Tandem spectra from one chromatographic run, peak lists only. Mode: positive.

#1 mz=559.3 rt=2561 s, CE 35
541.0 ... 100
542.0 ... 38
314.2 ... 25
540.3 ... 22
246.1 ... 21
515.1 ... 20
523.0 ... 18
465.0 ... 18
357.4 ... 14
539.0 ... 14
524.0 ... 14
413.3 ... 11
513.0 ... 11
445.0 ... 10
516.1 ... 10
385.3 ... 10
185.2 ... 8
437.3 ... 8
375.3 ... 7
446.3 ... 7
499.9 ... 7
465.9 ... 6
518.0 ... 6
528.9 ... 6
521.0 ... 6
559.6 ... 5
345.1 ... 5
300.2 ... 5
497.2 ... 4
496.1 ... 4
423.2 ... 4
506.1 ... 4

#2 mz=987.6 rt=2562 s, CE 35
759.6 ... 100
969.4 ... 86
595.3 ... 35
968.4 ... 34
629.2 ... 22
724.5 ... 22
728.5 ... 21
496.3 ... 18
851.0 ... 16
965.0 ... 16
951.2 ... 16
481.9 ... 15
872.7 ... 15
970.6 ... 15
742.3 ... 15
514.4 ... 15
943.3 ... 12
941.0 ... 12
559.4 ... 12
966.9 ... 11
500.2 ... 11
933.6 ... 11
411.2 ... 10
446.2 ... 10
841.5 ... 10
823.5 ... 10
710.2 ... 10
796.4 ... 9
613.1 ... 9
923.6 ... 9
383.0 ... 9
528.4 ... 8
367.2 ... 8
776.6 ... 8
696.6 ... 8
657.4 ... 8

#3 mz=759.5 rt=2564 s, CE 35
741.3 ... 100
740.6 ... 51
496.2 ... 35
644.8 ... 25
742.3 ... 23
514.2 ... 22
723.3 ... 19
595.1 ... 14
383.1 ... 12
712.9 ... 12
714.6 ... 12
715.6 ... 11
446.4 ... 11
559.5 ... 11
623.0 ... 10
367.2 ... 10
739.6 ... 10
636.7 ... 9
613.1 ... 9
724.2 ... 8
722.3 ... 8
664.8 ... 8
357.3 ... 8
699.5 ... 7
314.3 ... 7
482.4 ... 7
585.2 ... 6
566.4 ... 6
738.7 ... 6
665.8 ... 6
385.0 ... 5
700.1 ... 5
481.5 ... 5
479.6 ... 5
549.5 ... 5
687.3 ... 5

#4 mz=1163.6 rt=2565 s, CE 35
1145.6 ... 100
609.4 ... 41
930.4 ... 35
1144.8 ... 27
537.1 ... 23
999.5 ... 22
801.4 ... 22
783.3 ... 21
795.4 ... 20
912.5 ... 20
555.3 ... 18
684.1 ... 16
724.5 ... 16
979.4 ... 15
1035.5 ... 14
440.2 ... 13
866.5 ... 13
702.3 ... 12
1017.3 ... 12
1048.7 ... 12
1126.4 ... 9
462.5 ... 8
1141.5 ... 8
1132.3 ... 8
491.3 ... 7
1127.5 ... 7
686.2 ... 7
572.4 ... 7
666.3 ... 7
438.0 ... 6
1136.1 ... 6
831.4 ... 6
1138.6 ... 5
673.7 ... 5
773.6 ... 5
815.4 ... 5

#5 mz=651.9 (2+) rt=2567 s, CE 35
633.0 ... 100
633.9 ... 86
1102.7 ... 59
536.8 ... 31
615.2 ... 28
874.6 ... 26
446.4 ... 25
559.4 ... 21
607.0 ... 20
632.1 ... 18
557.1 ... 17
631.0 ... 17
839.4 ... 15
515.1 ... 15
592.4 ... 15
558.1 ... 14
537.9 ... 14
759.5 ... 13
529.1 ... 12
634.7 ... 12
593.1 ... 12
201.0 ... 10
608.0 ... 10
928.4 ... 10
530.2 ... 10
614.1 ... 10
316.1 ... 10
375.3 ... 10
605.1 ... 9
987.6 ... 9
1057.3 ... 9
605.9 ... 9
429.1 ... 9
531.1 ... 9
857.7 ... 9
551.8 ... 8

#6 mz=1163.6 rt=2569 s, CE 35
1145.8 ... 100
609.3 ... 71
1145.1 ... 34
930.5 ... 33
555.4 ... 32
702.4 ... 31
783.4 ... 29
1127.6 ... 26
801.5 ... 26
912.3 ... 26
1017.5 ... 24
999.5 ... 20
795.5 ... 19
537.3 ... 16
866.6 ... 15
724.4 ... 15
684.4 ... 14
1035.6 ... 14
440.4 ... 11
1146.6 ... 11
979.4 ... 10
509.4 ... 9
504.2 ... 8
773.3 ... 8
519.3 ... 8
422.2 ... 7
755.3 ... 7
1066.6 ... 7
641.3 ... 7
833.9 ... 7
1076.7 ... 6
1098.6 ... 6
474.2 ... 6
607.0 ... 6
674.5 ... 6
1109.6 ... 5

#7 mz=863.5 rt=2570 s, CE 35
845.1 ... 100
846.5 ... 54
844.1 ... 26
833.6 ... 20
748.8 ... 19
827.2 ... 19
727.0 ... 18
740.8 ... 17
845.9 ... 12
816.8 ... 12
828.2 ... 12
826.3 ... 11
559.2 ... 11
819.0 ... 11
829.4 ... 10
832.6 ... 10
672.3 ... 9
817.8 ... 8
853.7 ... 8
803.7 ... 8
689.6 ... 8
854.7 ... 7
342.1 ... 7
836.1 ... 6
671.4 ... 6
655.3 ... 6
842.7 ... 6
820.2 ... 6
799.5 ... 6
804.9 ... 5
499.5 ... 5
718.0 ... 5
733.2 ... 5
850.9 ... 5
768.8 ... 5
811.1 ... 5

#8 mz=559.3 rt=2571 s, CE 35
541.2 ... 100
540.5 ... 42
542.0 ... 35
314.2 ... 25
246.2 ... 24
523.0 ... 21
538.9 ... 17
445.1 ... 17
413.2 ... 16
515.1 ... 16
385.3 ... 15
464.9 ... 14
524.2 ... 13
465.9 ... 11
514.0 ... 11
516.2 ... 11
357.3 ... 9
512.9 ... 9
446.2 ... 8
375.1 ... 7
521.0 ... 7
185.1 ... 7
518.1 ... 7
500.0 ... 7
436.9 ... 6
549.9 ... 6
423.0 ... 6
499.1 ... 6
411.1 ... 5
517.1 ... 5
497.0 ... 5
487.1 ... 5
300.2 ... 4
482.4 ... 4
532.1 ... 4
229.2 ... 4

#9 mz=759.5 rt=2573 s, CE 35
740.9 ... 100
741.7 ... 90
740.2 ... 40
723.0 ... 30
738.9 ... 30
514.0 ... 28
645.0 ... 28
496.2 ... 27
623.0 ... 25
699.8 ... 24
559.4 ... 21
715.2 ... 19
713.0 ... 19
723.9 ... 16
595.1 ... 16
637.1 ... 16
720.9 ... 16
382.9 ... 15
749.9 ... 14
367.2 ... 13
385.1 ... 13
665.0 ... 12
731.1 ... 12
714.1 ... 12
742.5 ... 11
665.8 ... 10
357.1 ... 10
446.3 ... 10
568.3 ... 9
624.1 ... 9
314.0 ... 9
659.0 ... 8
627.5 ... 8
698.5 ... 8
722.2 ... 8
567.4 ... 8

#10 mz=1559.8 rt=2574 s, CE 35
1541.8 ... 100
1276.7 ... 85
1163.5 ... 54
951.5 ... 43
1540.7 ... 30
1413.5 ... 24
1523.6 ... 22
1326.7 ... 22
1391.9 ... 20
1179.5 ... 20
1528.9 ... 19
1515.3 ... 18
801.6 ... 18
1197.7 ... 15
1098.4 ... 14
1402.9 ... 13
609.5 ... 12
1495.9 ... 11
1017.4 ... 11
1280.7 ... 10
616.5 ... 10
866.4 ... 9
1383.2 ... 9
838.3 ... 9
795.6 ... 8
1529.9 ... 8
1259.0 ... 8
1066.6 ... 8
587.3 ... 8
1516.2 ... 8
1325.9 ... 7
765.6 ... 7
783.8 ... 7
555.4 ... 7
1396.0 ... 7
800.5 ... 7

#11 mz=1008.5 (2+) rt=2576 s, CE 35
951.9 ... 100
932.5 ... 81
991.6 ... 80
836.8 ... 77
971.6 ... 75
1201.7 ... 71
1045.7 ... 70
951.1 ... 65
990.6 ... 61
986.5 ... 61
933.7 ... 37
1084.7 ... 34
845.6 ... 29
1046.7 ... 29
758.5 ... 28
978.5 ... 28
987.3 ... 26
999.9 ... 23
1202.7 ... 23
881.3 ... 23
942.5 ... 22
894.4 ... 22
1314.7 ... 21
780.1 ... 20
837.6 ... 19
1085.7 ... 19
976.8 ... 19
969.4 ... 18
977.7 ... 18
992.6 ... 18
990.0 ... 18
828.4 ... 14
970.6 ... 13
972.5 ... 13
943.2 ... 13
973.4 ... 13

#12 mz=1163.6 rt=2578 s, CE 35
1145.6 ... 100
609.4 ... 38
930.4 ... 30
555.4 ... 25
801.5 ... 22
1144.7 ... 18
1017.6 ... 18
866.5 ... 16
724.5 ... 15
684.4 ... 14
702.3 ... 13
537.2 ... 12
783.4 ... 12
1048.7 ... 12
773.4 ... 11
519.3 ... 11
912.5 ... 11
795.4 ... 11
1035.6 ... 9
981.4 ... 8
765.5 ... 8
979.6 ... 8
1076.2 ... 8
422.3 ... 7
999.6 ... 7
572.2 ... 6
587.4 ... 6
491.5 ... 5
753.5 ... 5
504.2 ... 5
1140.4 ... 5
509.3 ... 5
567.5 ... 4
1127.0 ... 4
438.3 ... 4
1047.1 ... 4

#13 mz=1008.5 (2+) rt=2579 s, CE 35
837.0 ... 100
932.5 ... 77
951.8 ... 76
991.5 ... 69
1201.7 ... 64
951.0 ... 63
1045.5 ... 61
971.6 ... 59
987.2 ... 54
990.4 ... 46
972.8 ... 46
977.8 ... 36
845.5 ... 35
1084.8 ... 35
758.6 ... 27
1046.7 ... 27
1202.7 ... 26
1427.9 ... 26
933.5 ... 25
942.8 ... 24
846.5 ... 24
780.4 ... 23
986.3 ... 20
881.7 ... 18
999.9 ... 18
1315.9 ... 17
1153.7 ... 16
1314.9 ... 16
976.9 ... 16
941.8 ... 15
978.7 ... 15
969.5 ... 14
1171.5 ... 14
741.4 ... 12
961.3 ... 12
973.8 ... 12

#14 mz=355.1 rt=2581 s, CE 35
267.0 ... 100
337.1 ... 41
336.3 ... 15
284.9 ... 12
338.1 ... 6
327.2 ... 5
239.1 ... 5
311.1 ... 5
240.2 ... 5
339.2 ... 4

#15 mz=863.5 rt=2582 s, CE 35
845.2 ... 100
846.4 ... 57
844.3 ... 31
749.1 ... 25
826.9 ... 25
726.9 ... 15
833.7 ... 14
842.9 ... 13
828.4 ... 12
798.4 ... 12
741.1 ... 11
728.0 ... 11
819.5 ... 11
814.6 ... 10
559.2 ... 10
818.5 ... 10
748.1 ... 9
829.5 ... 9
542.3 ... 9
541.3 ... 9
832.8 ... 8
854.5 ... 8
821.3 ... 8
342.3 ... 7
689.3 ... 7
799.4 ... 7
835.7 ... 7
769.3 ... 7
836.7 ... 7
688.2 ... 6
816.9 ... 6
671.5 ... 6
380.2 ... 6
803.8 ... 6
747.1 ... 6
499.4 ... 6

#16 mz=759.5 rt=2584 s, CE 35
740.8 ... 100
741.7 ... 73
644.9 ... 28
496.1 ... 25
738.8 ... 24
722.8 ... 21
714.5 ... 18
699.8 ... 17
623.0 ... 16
742.5 ... 15
715.3 ... 15
723.6 ... 14
514.3 ... 13
382.7 ... 13
357.2 ... 10
665.0 ... 9
480.2 ... 9
698.7 ... 9
749.4 ... 9
637.0 ... 9
595.2 ... 9
559.5 ... 8
624.0 ... 8
712.8 ... 8
716.0 ... 8
367.3 ... 8
721.1 ... 8
567.5 ... 7
666.2 ... 7
687.1 ... 7
627.2 ... 7
713.6 ... 7
724.7 ... 7
728.5 ... 7
673.9 ... 7
740.1 ... 6

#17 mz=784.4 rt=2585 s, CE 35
572.3 ... 100
765.7 ... 68
766.5 ... 53
748.0 ... 21
670.2 ... 19
767.4 ... 16
648.0 ... 13
737.9 ... 13
774.3 ... 12
669.6 ... 9
739.8 ... 9
755.8 ... 8
724.0 ... 8
724.9 ... 7
720.7 ... 7
762.0 ... 6
655.5 ... 6
722.5 ... 6
691.0 ... 6
726.0 ... 5
742.3 ... 5
763.5 ... 5
662.0 ... 5
668.8 ... 5
764.2 ... 5
688.0 ... 5
661.2 ... 4
689.9 ... 4
759.4 ... 4
704.3 ... 4

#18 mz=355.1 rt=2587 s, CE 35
267.0 ... 100
337.1 ... 33
336.3 ... 16
285.1 ... 7
338.1 ... 6
240.1 ... 6
354.8 ... 5
311.2 ... 4
269.0 ... 4

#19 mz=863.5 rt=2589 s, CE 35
845.2 ... 100
846.5 ... 49
748.8 ... 20
727.0 ... 20
844.5 ... 19
819.2 ... 18
803.7 ... 14
843.0 ... 14
672.3 ... 12
833.2 ... 12
829.4 ... 12
816.9 ... 12
732.5 ... 11
799.7 ... 9
826.7 ... 9
831.6 ... 9
559.4 ... 9
612.5 ... 8
740.7 ... 8
741.3 ... 8
834.7 ... 8
827.4 ... 7
828.1 ... 7
841.5 ... 6
629.5 ... 6
715.3 ... 6
542.1 ... 6
704.9 ... 6
733.4 ... 5
768.3 ... 5
854.0 ... 5
728.0 ... 5
749.8 ... 5
818.0 ... 5
737.3 ... 5
716.3 ... 5

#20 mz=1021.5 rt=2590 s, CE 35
1003.0 ... 100
1003.8 ... 71
1004.6 ... 54
649.5 ... 28
998.7 ... 22
744.5 ... 21
906.7 ... 20
990.7 ... 16
407.3 ... 14
889.5 ... 14
875.6 ... 14
999.9 ... 14
989.9 ... 13
372.3 ... 12
630.3 ... 11
597.3 ... 11
975.2 ... 11
536.4 ... 11
762.2 ... 11
761.0 ... 10
857.5 ... 10
888.4 ... 10
615.3 ... 10
356.0 ... 9
985.5 ... 9
614.3 ... 8
976.8 ... 8
872.2 ... 8
726.5 ... 7
995.0 ... 7
778.5 ... 7
631.4 ... 7
966.9 ... 7
856.8 ... 7
580.4 ... 6
650.5 ... 6

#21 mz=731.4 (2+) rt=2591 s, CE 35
712.9 ... 100
713.7 ... 34
1021.7 ... 32
695.2 ... 26
1020.7 ... 26
711.1 ... 24
617.2 ... 24
624.3 ... 23
671.7 ... 20
595.0 ... 18
906.5 ... 17
687.0 ... 16
536.4 ... 15
637.0 ... 14
1315.7 ... 13
637.9 ... 13
1133.6 ... 12
778.3 ... 12
1314.5 ... 11
616.6 ... 11
649.1 ... 10
1134.6 ... 10
407.4 ... 9
441.2 ... 9
609.1 ... 9
608.4 ... 9
722.2 ... 8
1055.6 ... 8
684.8 ... 8
686.0 ... 8
720.9 ... 8
926.4 ... 7
689.5 ... 7
701.7 ... 6
673.1 ... 6
716.1 ... 6

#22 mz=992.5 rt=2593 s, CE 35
974.7 ... 100
973.9 ... 41
906.5 ... 35
975.6 ... 33
863.6 ... 27
780.5 ... 26
862.6 ... 16
945.1 ... 15
878.5 ... 14
877.6 ... 13
795.6 ... 13
956.4 ... 13
957.6 ... 11
964.5 ... 11
892.5 ... 11
963.6 ... 10
582.5 ... 10
948.0 ... 9
946.7 ... 9
953.1 ... 9
842.2 ... 8
869.9 ... 8
784.0 ... 8
866.5 ... 8
955.4 ... 7
856.0 ... 7
933.0 ... 7
898.2 ... 7
772.0 ... 7
935.0 ... 7
708.7 ... 7
967.7 ... 6
927.2 ... 6
897.6 ... 6
802.1 ... 6
907.6 ... 6

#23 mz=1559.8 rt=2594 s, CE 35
1276.8 ... 100
1540.9 ... 89
951.4 ... 78
1541.7 ... 59
1499.1 ... 53
1516.2 ... 42
1529.1 ... 42
1514.8 ... 30
1494.6 ... 28
839.6 ... 26
866.7 ... 25
1326.4 ... 24
1542.5 ... 23
1392.0 ... 22
627.7 ... 22
1318.9 ... 21
1098.6 ... 20
1072.1 ... 20
1431.8 ... 20
1163.7 ... 19
1472.8 ... 18
1202.4 ... 17
1428.0 ... 17
1543.3 ... 17
1391.4 ... 16
1386.9 ... 16
1484.6 ... 15
599.6 ... 15
1344.3 ... 15
1403.2 ... 15
1197.6 ... 14
1121.5 ... 14
1524.5 ... 14
1523.2 ... 14
494.4 ... 14
1185.5 ... 14

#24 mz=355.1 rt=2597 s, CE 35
267.0 ... 100
337.1 ... 35
284.8 ... 15
336.3 ... 14
311.1 ... 5
338.1 ... 5
240.1 ... 5
327.1 ... 4
339.1 ... 4
319.0 ... 4

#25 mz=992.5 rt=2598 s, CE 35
974.7 ... 100
973.9 ... 36
975.7 ... 28
863.4 ... 23
878.2 ... 18
780.9 ... 15
956.1 ... 13
962.3 ... 12
906.3 ... 11
897.5 ... 10
907.0 ... 9
963.5 ... 8
879.5 ... 7
898.4 ... 6
864.1 ... 6
945.8 ... 6
850.2 ... 6
892.7 ... 6
499.3 ... 6
970.9 ... 6
914.2 ... 6
855.9 ... 5
688.0 ... 5
766.4 ... 5
958.8 ... 5
795.4 ... 5
582.7 ... 5
972.5 ... 4
841.8 ... 4
968.3 ... 4
957.5 ... 4

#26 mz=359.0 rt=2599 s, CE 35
341.0 ... 100
340.4 ... 26
342.1 ... 14
358.8 ... 12
338.9 ... 8
270.1 ... 7
212.0 ... 7
330.9 ... 6
315.2 ... 6
313.1 ... 6
314.4 ... 5
323.2 ... 5
327.1 ... 4
264.7 ... 4
324.2 ... 4
317.4 ... 4
269.1 ... 4

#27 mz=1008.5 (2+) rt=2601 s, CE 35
951.3 ... 100
990.8 ... 50
932.5 ... 43
971.7 ... 38
1201.8 ... 37
989.7 ... 33
1045.6 ... 30
837.0 ... 30
986.9 ... 27
976.4 ... 23
758.5 ... 20
1084.5 ... 17
942.4 ... 17
1202.9 ... 16
972.7 ... 15
885.8 ... 14
894.2 ... 14
780.0 ... 13
845.5 ... 12
991.8 ... 11
836.2 ... 11
977.7 ... 10
1046.7 ... 10
828.4 ... 10
872.0 ... 9
931.0 ... 8
993.6 ... 8
827.5 ... 8
943.5 ... 8
1314.9 ... 8
969.7 ... 8
933.6 ... 8
940.9 ... 8
979.5 ... 7
1085.8 ... 7
948.7 ... 7

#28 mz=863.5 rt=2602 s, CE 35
845.6 ... 100
844.8 ... 99
846.5 ... 51
748.9 ... 29
843.2 ... 25
726.9 ... 21
826.8 ... 18
741.2 ... 17
833.4 ... 16
854.1 ... 15
827.6 ... 15
816.8 ... 14
559.6 ... 12
803.6 ... 12
818.5 ... 11
740.2 ... 10
799.6 ... 10
655.5 ... 10
829.9 ... 9
733.4 ... 9
797.6 ... 8
801.9 ... 8
809.0 ... 8
808.1 ... 8
768.8 ... 8
626.7 ... 8
706.8 ... 8
835.6 ... 7
513.2 ... 7
819.3 ... 7
612.5 ... 7
769.7 ... 7
750.0 ... 7
542.4 ... 7
828.6 ... 7
732.4 ... 6

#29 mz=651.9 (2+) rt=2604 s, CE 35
633.1 ... 100
634.0 ... 63
558.0 ... 24
874.7 ... 21
538.0 ... 20
631.0 ... 19
1102.5 ... 19
593.1 ... 19
514.9 ... 19
606.3 ... 18
557.0 ... 17
592.2 ... 17
632.2 ... 16
537.0 ... 16
604.8 ... 16
607.2 ... 15
615.9 ... 15
559.4 ... 14
531.1 ... 14
759.7 ... 13
591.3 ... 13
614.9 ... 13
446.3 ... 12
589.0 ... 11
516.1 ... 11
529.1 ... 11
634.6 ... 11
1057.4 ... 9
375.4 ... 8
609.3 ... 6
608.2 ... 6
621.1 ... 6
554.7 ... 6
546.9 ... 6
518.8 ... 6
544.2 ... 6

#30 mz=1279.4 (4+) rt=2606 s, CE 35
1051.7 ... 100
1428.6 ... 87
827.5 ... 84
1195.4 ... 68
1577.0 ... 55
1430.7 ... 54
1353.3 ... 51
1176.3 ... 48
1352.6 ... 37
1177.6 ... 36
1315.1 ... 35
828.5 ... 33
1429.5 ... 32
1042.5 ... 30
1149.4 ... 28
1531.9 ... 28
1163.5 ... 27
1592.9 ... 25
1333.9 ... 25
815.4 ... 23
1964.0 ... 23
1532.8 ... 21
1762.1 ... 21
1228.6 ... 20
1576.2 ... 20
1729.1 ... 19
797.3 ... 19
1594.0 ... 19
1422.7 ... 19
1099.6 ... 18
1410.1 ... 17
1170.5 ... 17
1334.5 ... 17
1262.7 ... 16
1586.8 ... 16
1409.3 ... 16

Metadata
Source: Homo sapiens
Instrument: Thermo LTQ XL
Study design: In-gel proteomic characterization of pooled exercise-induced sweat to deepen coverage of the sweat protein content. Pooled sweat was separated on two SDS-PAGE gels with different loading (peptide-based vs protein-based), and gel slices were analysed.
Method: gel loaded with 175ug_Peptide
Material: sweat
Fraction: gel slice 11
Treatment: exercise on treadmill
Run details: chromatography: Reversed phase; Easy-Spray PepMap 50µm x 150µm, 100Å, 2µm
Study: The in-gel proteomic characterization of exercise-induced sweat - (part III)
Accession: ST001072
